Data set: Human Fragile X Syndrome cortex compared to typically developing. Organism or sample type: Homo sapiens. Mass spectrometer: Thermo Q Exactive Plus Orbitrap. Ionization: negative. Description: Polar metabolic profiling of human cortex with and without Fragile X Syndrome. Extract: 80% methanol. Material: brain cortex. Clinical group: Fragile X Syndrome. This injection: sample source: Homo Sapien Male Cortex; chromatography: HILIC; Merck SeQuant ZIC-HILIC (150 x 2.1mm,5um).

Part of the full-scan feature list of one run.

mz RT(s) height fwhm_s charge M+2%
336.876 581 3.8e4 22 - -
217.119 581 3.1e4 10 - -
448.800 581 3.1e4 9 - -
390.901 581 1.9e5 19 - -
96.978 582 1.4e5 6 - -
106.040 582 1.3e5 4 - -
135.944 582 9.0e4 20 - -
308.058 582 6.2e4 20 - -
330.880 582 5.2e4 23 - -
380.945 582 3.8e4 16 - -
414.868 583 3.3e4 17 - -
442.053 583 2.8e4 26 - -
97.972 584 6.7e4 25 - -
228.062 584 6.6e4 12 - -
288.131 584 5.9e4 12 - -
232.902 584 4.9e4 27 - -
478.922 584 4.1e4 15 - -
166.065 584 3.6e4 36 - -
225.007 584 3.4e4 22 - -
97.149 584 3.4e4 13 - -
103.002 584 3.3e4 17 - -
295.228 584 3.0e4 36 - -
231.135 584 2.8e4 19 - -
316.869 584 2.7e5 13 - -
610.800 584 1.5e5 13 - -
488.878 584 5.5e4 14 - -
80.962 585 1.9e5 25 - -
319.037 585 1.8e5 23 - -
298.859 585 8.3e4 12 - -
78.935 585 7.2e4 16 - -
89.026 585 5.1e4 7 - -
634.746 585 4.6e4 9 1 -
199.097 585 3.5e4 9 - -
116.034 585 3.4e4 25 - -
84.008 585 3.2e4 10 - -
144.110 585 3.1e4 13 - -
213.113 585 2.9e4 7 - -
576.761 585 2.8e4 16 - -
436.828 587 2.1e5 19 1 -
412.870 587 2.0e5 20 - -
198.917 587 1.7e5 35 - -
652.757 587 8.8e4 13 1 -
534.805 587 8.6e4 18 - -
398.886 587 8.4e4 14 - -
554.779 587 6.3e4 13 1 -
552.959 587 5.4e4 12 1 -
732.723 587 4.5e4 7 - -
374.957 587 4.0e4 17 - -
426.819 587 3.4e4 12 - -
195.034 587 3.4e4 14 - -
296.895 587 3.2e4 28 - -
270.121 587 3.2e4 16 - -
169.134 587 3.1e4 7 - -
452.802 587 3.1e4 19 - -
231.098 588 2.2e5 20 1 -
136.948 588 1.3e5 30 - -
83.024 588 6.7e4 9 - -
510.846 588 3.3e4 14 - -
363.125 588 3.1e4 22 - -
242.115 588 2.9e4 19 - -
412.883 590 1.5e5 20 - -
474.813 590 6.9e4 20 - -
276.980 590 4.3e4 9 - -
186.113 590 3.6e4 10 - -
164.115 591 3.7e4 19 - -
126.055 591 3.7e4 10 - -
413.871 591 3.5e4 16 - -
133.063 591 3.3e4 14 - -
133.018 592 1.3e5 23 - -
116.006 592 1.1e5 23 - -
134.027 592 6.3e4 26 - -
210.007 592 4.3e4 19 - -
123.901 592 3.5e4 10 - -
254.937 592 2.9e4 14 - -
261.029 593 2.5e5 27 - -
615.923 593 5.0e4 11 - -
395.130 593 4.3e4 17 - -
71.012 594 2.2e5 16 - -
96.959 594 1.9e5 19 - -
135.017 594 1.9e5 21 - -
423.162 594 1.1e5 20 1 -
237.980 594 9.4e4 10 - -
506.992 594 6.3e4 21 - -
434.864 594 5.4e4 11 - -
133.020 594 5.1e4 19 - -
454.839 594 3.0e4 11 - -
517.946 594 6.3e4 10 - -
351.038 594 4.0e4 10 - -
168.990 595 2.2e5 16 - -
170.996 595 1.7e5 50 - -
402.995 595 9.9e4 11 1 -
494.001 595 9.6e4 10 - -
437.177 595 5.8e4 12 - -
274.025 595 5.6e4 10 1 24
312.978 595 3.9e4 10 - -
356.862 595 3.5e4 12 - -
232.990 595 3.2e4 14 - -
333.039 595 3.0e4 14 - -
496.933 595 2.8e4 7 - -
357.000 596 1.9e5 24 1 -
